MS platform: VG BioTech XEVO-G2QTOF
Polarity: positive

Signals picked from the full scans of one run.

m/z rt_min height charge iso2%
97.968 0.26 4.3e1 - -
82.029 1.13 7.6e1 - -
82.028 1.35 5.0e2 - -
100.040 1.35 2.7e2 - -
85.031 1.35 4.2e1 - -
84.044 1.45 9.6e2 - -
102.054 1.45 8.1e1 - -
122.066 1.78 5.0e2 - -
91.053 1.79 3.0e2 - -
103.054 1.80 7.9e2 - -
93.069 1.80 7.7e2 - -
92.058 1.80 5.1e1 - -
77.038 1.81 3.4e2 - -
121.064 1.81 6.5e3 1 -
91.056 1.81 3.3e2 - -
121.044 1.86 4.2e1 - -
86.096 1.89 6.1e2 - -
91.054 2.05 6.7e1 - -
151.075 2.06 3.6e2 - -
123.046 2.18 5.0e1 - -
72.084 2.19 6.6e1 - -
117.035 2.20 2.4e2 - -
146.035 2.21 1.0e2 - -
145.028 2.21 5.2e2 - -
135.044 2.21 3.9e2 - -
72.081 2.21 3.8e2 - -
164.041 2.21 1.9e2 - -
89.041 2.21 1.4e2 - -
163.039 2.22 2.6e3 1 -
251.139 2.22 2.5e3 - -
89.107 2.22 4.9e2 - -
89.037 2.22 1.7e2 - -
107.047 2.22 6.2e1 - -
120.080 2.28 3.7e3 1 -
166.086 2.29 6.4e2 - -
163.038 2.33 8.3e2 - -
112.113 2.33 9.5e1 - -
163.020 2.37 2.4e1 - -
89.038 2.42 5.6e2 1 -
164.041 2.43 1.0e3 - -
107.048 2.43 2.3e2 - -
79.053 2.43 1.4e2 - -
251.139 2.44 8.5e3 1 -
234.113 2.44 2.3e3 1 -
145.028 2.44 2.1e3 1 -
89.107 2.44 1.5e3 1 -
117.033 2.44 1.3e3 - -
72.081 2.44 6.5e2 - -
235.113 2.44 3.4e2 - -
163.039 2.44 9.0e3 1 1
135.044 2.44 2.2e3 - -
107.051 2.44 2.2e2 - -
115.088 2.44 1.9e2 - -
77.039 2.44 7.4e1 - -
118.037 2.47 1.8e2 - -
134.034 2.47 4.7e1 - -
250.130 2.52 9.1e1 - -
251.148 2.56 6.7e1 - -
146.031 2.67 9.2e1 - -
145.028 2.70 9.2e2 - -
117.033 2.70 6.5e2 - -
107.048 2.70 1.0e2 - -
165.054 2.70 3.8e1 - -
163.039 2.71 2.2e3 1 -
135.044 2.71 5.9e2 1 -
89.039 2.71 4.0e2 1 -
118.038 2.73 1.4e2 - -
77.037 2.82 1.3e2 - -
120.056 2.83 3.3e2 - -
105.070 2.84 1.1e3 - -
79.052 2.87 2.3e2 - -
163.038 3.09 2.8e3 1 -
135.044 3.09 8.3e2 - -
145.028 3.09 1.4e3 - -
117.033 3.09 7.9e2 - -
107.051 3.09 8.4e1 - -
107.047 3.10 1.0e2 - -
89.038 3.11 4.7e2 - -
136.048 3.11 7.4e1 - -
118.033 3.11 4.4e1 - -
177.054 3.21 6.0e2 - -
149.061 3.21 8.4e1 - -
145.028 3.23 7.6e2 - -
89.038 3.23 1.1e2 - -
165.051 3.36 5.2e1 - -
163.038 3.40 3.1e2 - -
163.042 3.41 2.9e2 - -
472.231 3.44 1.0e2 - -
220.098 3.45 2.7e2 - -
235.180 3.61 1.1e3 - -
86.096 3.61 7.0e2 - -
236.180 3.63 1.2e2 - -
499.252 3.75 9.5e2 - -
303.050 3.92 3.8e3 - -
611.159 3.92 6.0e2 - -
465.105 3.92 4.4e2 - -
612.170 3.93 2.1e2 - -
85.029 3.93 9.3e1 - -
466.119 3.93 5.8e1 - -
129.057 3.94 1.0e2 - -
